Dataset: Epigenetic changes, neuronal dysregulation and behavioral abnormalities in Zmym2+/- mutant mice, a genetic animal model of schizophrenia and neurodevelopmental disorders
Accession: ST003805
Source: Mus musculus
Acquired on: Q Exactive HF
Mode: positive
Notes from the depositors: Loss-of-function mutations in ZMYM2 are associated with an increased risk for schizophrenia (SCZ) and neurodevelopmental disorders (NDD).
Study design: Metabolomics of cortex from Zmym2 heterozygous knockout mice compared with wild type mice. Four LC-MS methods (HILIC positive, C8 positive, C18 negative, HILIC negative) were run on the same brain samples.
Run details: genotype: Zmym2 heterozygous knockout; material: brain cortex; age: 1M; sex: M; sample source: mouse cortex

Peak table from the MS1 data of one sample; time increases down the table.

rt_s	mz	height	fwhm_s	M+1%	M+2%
122	782.651	6.9e5	2	48	-
122	792.671	6.9e5	3	60	21
122	726.588	5.7e5	2	40	-
122	744.599	3.9e5	2	39	-
122	380.337	3.6e5	2	-	-
122	279.093	3.3e5	3	-	-
122	394.353	3.0e5	2	-	-
122	710.593	2.9e5	2	46	-
123	424.363	3.1e5	2	24	-
123	273.254	9.2e5	2	16	-
123	289.249	4.1e5	2	-	-
123	183.078	3.5e5	2	-	-
123	195.088	4.7e5	4	-	-
123	181.026	3.0e5	3	-	-
123	207.159	1.1e6	9	11	-
124	385.274	2.1e6	3	25	-
124	145.170	1.4e6	5	10	-
124	100.112	8.5e5	4	-	-
124	216.086	5.7e5	5	12	-
124	347.222	3.7e5	2	28	-
124	361.274	3.5e5	3	-	-
124	141.001	2.9e5	4	-	-
124	369.352	1.6e6	4	30	4
124	158.027	6.7e5	4	-	-
124	87.044	2.7e5	10	-	-
124	366.067	1.0e6	2	16	-
124	210.061	6.4e5	4	-	-
124	272.151	5.2e5	10	-	-
124	192.051	4.8e5	3	-	-
124	132.077	4.3e5	6	-	-
124	383.093	4.0e5	2	-	-
125	384.077	4.5e5	4	-	-
125	709.073	4.0e5	6	-	-
125	675.676	3.2e5	3	-	-
125	166.098	1.6e6	3	-	-
125	713.067	8.9e5	6	10	85
125	711.070	7.5e5	6	-	-
125	446.054	4.9e5	5	-	-
125	448.051	3.4e5	5	-	-
125	499.058	3.2e5	5	-	-
125	338.050	7.0e5	6	-	-
125	340.047	5.7e5	6	-	-
125	177.040	8.7e5	6	-	-
125	444.057	4.3e5	6	-	-
125	148.061	3.3e5	6	-	-
126	368.082	5.9e5	5	-	-
126	717.061	3.7e5	6	-	-
126	336.053	3.6e5	6	-	-
126	86.060	3.2e5	62	-	-
127	104.071	2.8e5	11	-	-
127	250.988	4.0e5	13	-	-
128	210.061	2.9e5	3	-	-
128	166.098	1.6e6	10	8	-
129	125.071	1.3e6	16	-	-
130	114.067	8.1e5	28	-	-
130	431.385	4.3e5	6	26	-
131	198.186	2.1e6	4	-	-
132	198.186	2.2e6	1	-	-
133	530.349	2.8e5	11	33	-
134	100.076	2.2e6	18	-	-
135	198.186	2.4e6	3	-	-
135	369.352	5.6e5	10	29	-
136	566.552	1.1e6	7	43	10
136	502.317	1.1e6	7	34	-
136	546.525	1.2e6	7	39	5
136	485.290	7.0e5	7	34	-
136	675.676	3.8e5	10	-	-
137	198.186	2.4e6	2	-	-
138	196.170	1.2e6	1	-	-
139	123.092	6.5e5	19	8	-
139	100.076	2.4e6	4	-	-
139	196.170	1.3e6	2	-	-
140	198.186	2.2e6	2	-	-
141	196.170	1.3e6	2	-	-
141	125.071	8.9e5	7	-	-
143	100.076	2.5e6	1	-	-
143	114.067	8.2e5	4	-	-
143	196.170	1.3e6	1	-	-
144	100.076	2.4e6	1	-	-
145	196.170	1.2e6	2	-	-
145	100.076	2.4e6	3	-	-
146	195.088	7.7e5	16	-	-
147	158.154	2.9e5	5	11	-
147	193.159	8.2e5	1	-	-
147	74.097	5.7e5	12	-	-
147	198.186	3.0e6	2	-	-
147	232.191	2.7e6	1	12	2
147	196.170	1.4e6	3	-	-
147	166.098	8.5e5	2	-	-
147	209.154	3.6e5	1	21	-
148	193.159	2.2e6	2	12	-
148	240.196	2.1e6	2	14	-
148	211.170	2.1e6	2	15	-
148	336.326	1.9e6	2	24	2
148	256.227	1.5e6	2	13	-
148	326.305	1.3e6	2	19	-
148	272.222	1.2e6	2	19	-
148	175.148	1.2e6	2	15	-
148	300.290	1.1e6	2	18	-
148	254.212	9.5e5	2	21	-
148	95.086	8.3e5	2	10	-
148	242.212	8.3e5	2	13	-
148	352.321	6.6e5	2	25	-
148	537.536	6.1e5	2	34	-
148	372.347	5.4e5	2	26	-
148	370.331	5.0e5	2	25	-
148	109.101	5.0e5	2	9	-
148	250.178	5.0e5	2	13	-
148	324.290	4.7e5	2	26	-
148	350.305	4.6e5	2	25	-
148	368.316	4.4e5	2	26	-
148	258.206	4.3e5	2	10	-
148	483.416	4.2e5	2	-	-
148	298.274	3.6e5	2	25	-
148	328.321	3.4e5	2	22	-
148	184.170	3.2e5	2	-	-
148	180.175	3.0e5	2	15	-
148	256.191	2.9e5	3	17	-
148	273.254	2.0e6	2	17	-
148	123.092	6.9e5	28	-	-
148	232.170	5.8e5	2	13	-
148	258.243	5.1e5	2	19	-
148	207.123	4.3e5	2	-	-
148	208.170	4.0e5	2	15	-
148	197.154	4.0e5	2	10	-
148	242.175	3.3e5	3	-	-
148	87.044	3.1e5	4	-	-
148	191.128	3.0e5	2	-	-
148	179.143	2.8e5	2	-	-
148	207.159	2.9e6	3	9	23
148	200.165	2.3e6	3	12	-
148	289.249	1.3e6	2	14	-
148	243.207	6.9e5	3	14	-
148	266.173	6.1e5	3	12	-
148	453.369	3.1e5	2	35	-
148	259.238	3.0e5	3	-	-
149	224.186	5.5e5	3	12	24
149	218.154	5.1e5	3	15	-
149	144.982	4.0e5	7	-	-
149	223.989	5.1e5	32	-	-
149	100.076	2.6e6	6	-	-
149	212.165	2.1e6	3	15	-
149	230.175	1.9e6	3	14	-
149	125.071	1.2e6	5	-	-
149	74.097	5.8e5	28	-	-
149	279.093	4.6e5	2	18	-
150	114.067	8.6e5	11	-	-
150	166.098	1.1e6	9	-	-
152	198.149	1.2e6	5	-	-
152	216.160	7.6e5	5	17	-
153	244.191	1.5e6	4	-	-
153	178.108	5.0e5	7	-	-
153	100.076	2.4e6	1	-	-
154	100.076	2.4e6	2	-	-
154	125.071	1.1e6	4	-	-
154	198.186	2.1e6	3	-	-
154	368.082	8.2e5	4	11	-
154	102.055	3.9e5	7	-	-
154	351.056	2.9e5	10	-	-
155	172.134	3.0e6	2	-	-
155	192.051	4.5e5	9	9	-
155	196.170	1.3e6	4	-	-
156	144.982	5.4e5	22	-	-
156	155.107	4.9e5	8	10	-
156	109.101	4.1e5	8	10	-
156	198.186	2.2e6	1	-	-
156	282.082	3.4e5	7	10	-
157	123.056	2.8e5	34	6	-
159	100.076	2.1e6	2	-	-
160	186.149	6.1e5	9	13	-
161	288.253	1.1e6	7	18	-
163	216.196	1.4e6	7	12	-
164	100.076	2.2e6	2	-	-
164	158.118	2.7e5	13	-	-
165	170.118	1.3e6	7	10	-
165	188.128	5.6e5	10	-	-
165	198.186	2.2e6	9	-	-
165	196.170	1.3e6	9	-	-
167	196.170	1.3e6	2	-	-
167	198.186	2.2e6	2	-	-
167	113.035	4.5e5	4	-	-
168	125.071	1.0e6	12	-	-
168	251.185	8.9e5	13	12	-
168	198.186	2.2e6	6	-	-
168	196.170	1.3e6	4	-	-
169	100.076	2.2e6	2	-	-
169	113.035	6.3e5	8	4	-
172	144.982	2.9e5	22	-	-
173	100.076	2.4e6	6	-	-
173	179.128	4.0e5	12	-	-
173	196.170	1.3e6	2	-	-
173	193.144	9.0e5	8	-	-
175	198.186	2.3e6	2	-	-
175	196.170	1.3e6	3	-	-
175	114.067	8.2e5	11	-	-
175	166.098	7.7e5	20	-	-
175	123.092	5.4e5	7	-	-
175	100.076	2.3e6	2	-	-
177	198.186	2.3e6	2	-	-
178	221.121	9.4e5	1	-	-
